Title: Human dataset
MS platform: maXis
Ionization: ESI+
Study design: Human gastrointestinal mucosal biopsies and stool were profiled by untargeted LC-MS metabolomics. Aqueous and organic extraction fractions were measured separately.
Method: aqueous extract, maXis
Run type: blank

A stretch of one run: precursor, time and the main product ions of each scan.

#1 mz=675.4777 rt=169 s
"Peak m/z","Intensity [%]"
"117.0907","6"
"133.0802","7"
"139.0778","4"
"141.1593","7"
"161.1091","7"
"166.0861","4"
"173.0914","5"
"177.1034","8"
"187.1395","4"
"188.0983","4"
"190.1151","3"
"191.1270","5"
"199.0858","7"
"199.1998","8"
"201.1234","4"
"223.1419","3"
"257.2373","4"
"265.1988","4"
"289.1461","5"
"315.1644","4"
"327.2014","6"
"354.8961","3"
"395.2988","5"
"546.3561","4"
"563.3267","4"
"668.5292","4"
"673.4131","4"
"675.4765","100"

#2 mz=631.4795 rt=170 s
"Peak m/z","Intensity [%]"
"102.0708","6"
"117.0921","5"
"133.0862","9"
"146.0930","6"
"147.0429","3"
"166.1119","3"
"175.1313","4"
"177.1095","4"
"193.1168","3"
"221.1366","4"
"227.1240","3"
"228.1827","3"
"264.1945","3"
"265.1679","3"
"274.1606","3"
"287.2057","4"
"296.2922","3"
"323.2238","4"
"327.2344","3"
"359.2017","4"
"369.0507","3"
"430.2711","3"
"505.3398","4"
"527.3925","4"
"628.7602","4"
"629.0941","4"
"629.4527","6"
"631.4800","100"

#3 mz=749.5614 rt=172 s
"Peak m/z","Intensity [%]"
"103.0814","9"
"117.0963","11"
"124.0875","9"
"133.0943","12"
"141.1705","7"
"175.1417","8"
"177.1231","6"
"199.2154","12"
"200.2240","7"
"228.1427","6"
"233.1852","6"
"287.7124","6"
"294.2273","11"
"308.7434","9"
"315.1896","7"
"315.3071","7"
"359.2230","6"
"373.2369","7"
"396.3322","7"
"447.2788","7"
"475.3041","6"
"591.3995","8"
"708.1497","6"
"746.2206","6"
"746.5371","7"
"747.5338","7"
"747.5988","12"
"749.5637","100"

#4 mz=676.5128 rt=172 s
"Peak m/z","Intensity [%]"
"108.0935","4"
"117.0956","6"
"133.0947","5"
"141.1713","7"
"161.1294","5"
"166.0995","4"
"177.1230","10"
"180.1163","6"
"191.1411","4"
"221.1532","4"
"257.2605","6"
"262.0791","4"
"305.1111","4"
"332.2337","4"
"345.0104","4"
"554.4110","4"
"607.4255","4"
"653.4717","6"
"653.5073","4"
"673.4844","6"
"673.5001","5"
"674.1451","14"
"674.4031","4"
"674.4748","32"
"674.5698","4"
"674.8112","15"
"674.9154","5"
"676.5090","100"

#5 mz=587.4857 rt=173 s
"Peak m/z","Intensity [%]"
"103.0819","6"
"124.0894","3"
"133.0979","4"
"177.1249","5"
"191.8092","3"
"205.1775","3"
"209.2090","3"
"211.1110","3"
"213.1347","3"
"219.0578","3"
"221.1694","3"
"292.2039","3"
"296.3120","4"
"303.2065","3"
"318.1560","3"
"342.3189","3"
"349.2013","3"
"353.7890","3"
"381.3111","3"
"389.2787","3"
"447.2991","3"
"457.3704","3"
"558.0518","4"
"563.4202","4"
"565.4639","3"
"584.4923","7"
"585.4905","3"
"587.4857","100"

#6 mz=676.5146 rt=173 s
"Peak m/z","Intensity [%]"
"117.0978","14"
"133.0910","7"
"161.1255","5"
"177.1242","5"
"184.1295","5"
"188.1187","13"
"189.0195","6"
"205.1562","9"
"207.0296","5"
"215.2137","6"
"219.1716","5"
"227.1544","7"
"257.2672","8"
"265.2116","5"
"273.1847","5"
"273.2581","6"
"279.2215","5"
"481.2809","5"
"595.9613","6"
"621.4776","5"
"672.8410","7"
"673.0421","5"
"673.4850","9"
"673.9758","5"
"674.1489","9"
"674.4792","20"
"674.8148","13"
"676.5163","100"

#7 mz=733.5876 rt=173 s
"Peak m/z","Intensity [%]"
"103.0819","10"
"117.0978","17"
"124.0870","18"
"133.0935","16"
"141.1749","19"
"144.0843","12"
"146.1037","9"
"147.1075","12"
"161.1257","11"
"173.1055","10"
"177.1243","12"
"199.1034","19"
"199.2204","17"
"232.1505","10"
"243.2439","9"
"257.2555","9"
"265.2039","12"
"301.2370","14"
"317.2879","10"
"331.2247","9"
"418.2822","12"
"687.1789","14"
"689.1292","9"
"708.4899","10"
"730.5391","9"
"731.5534","21"
"731.6168","12"
"733.5883","100"

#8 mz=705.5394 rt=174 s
"Peak m/z","Intensity [%]"
"103.0819","7"
"117.0989","7"
"133.0940","18"
"147.1093","9"
"177.1215","18"
"199.1037","14"
"199.2155","11"
"210.1307","6"
"229.2315","7"
"243.2479","9"
"286.7385","5"
"315.3117","6"
"315.7672","5"
"316.2454","6"
"317.2130","6"
"496.3033","6"
"507.3028","6"
"551.3618","6"
"645.8001","5"
"663.4888","10"
"702.1769","7"
"702.5150","25"
"702.8492","13"
"703.1899","9"
"703.5134","12"
"703.5736","7"
"703.8345","11"
"705.5368","100"

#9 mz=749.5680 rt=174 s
"Peak m/z","Intensity [%]"
"103.0829","7"
"117.0970","7"
"124.0878","18"
"133.0939","22"
"141.1713","14"
"144.0867","7"
"155.1120","7"
"158.9704","8"
"161.1255","7"
"166.0991","12"
"175.1441","7"
"177.1251","10"
"199.2178","9"
"243.2448","7"
"257.2619","9"
"286.2257","7"
"313.2114","7"
"331.2320","8"
"417.2788","12"
"432.2915","7"
"489.3364","9"
"550.8678","7"
"563.3717","7"
"702.1868","7"
"745.8904","10"
"746.5436","7"
"747.5964","24"
"749.5681","100"

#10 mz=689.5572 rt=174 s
"Peak m/z","Intensity [%]"
"133.0963","6"
"141.1693","8"
"151.0956","5"
"157.1279","5"
"166.0957","7"
"175.1397","9"
"177.1243","4"
"191.0318","4"
"195.1210","4"
"199.1030","4"
"199.2183","4"
"219.1711","4"
"250.1971","4"
"257.2062","4"
"315.1930","4"
"316.7415","7"
"317.2087","4"
"387.2504","4"
"565.3408","4"
"577.3952","4"
"645.1257","4"
"679.5035","5"
"686.4711","9"
"686.8341","5"
"687.1804","6"
"687.5015","23"
"687.8353","24"
"689.5592","100"

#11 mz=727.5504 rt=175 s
"Peak m/z","Intensity [%]"
"103.0810","6"
"117.0972","12"
"133.0934","18"
"141.1714","7"
"144.0815","4"
"150.1328","5"
"175.1434","7"
"177.1231","10"
"191.1373","9"
"199.2155","8"
"227.1418","7"
"233.1895","5"
"250.1971","5"
"272.2119","5"
"294.2292","6"
"315.3107","5"
"317.2091","5"
"318.2165","5"
"331.2274","5"
"395.3361","5"
"403.2491","4"
"431.2899","5"
"441.3403","5"
"463.2845","5"
"669.8105","5"
"678.1760","6"
"685.4763","12"
"727.5491","100"

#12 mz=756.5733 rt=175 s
"Peak m/z","Intensity [%]"
"117.0986","8"
"133.0963","13"
"141.1710","18"
"143.1167","7"
"158.1130","6"
"166.0971","7"
"168.1173","13"
"175.1413","10"
"177.1209","9"
"199.2180","8"
"227.1392","6"
"243.2509","7"
"250.1964","8"
"255.1782","9"
"257.2623","7"
"274.1880","7"
"279.2207","8"
"279.8521","8"
"313.2191","7"
"317.2090","7"
"323.2601","8"
"345.9057","6"
"453.3795","6"
"504.3517","7"
"636.9078","6"
"682.1627","8"
"700.9815","7"
"756.5713","100"
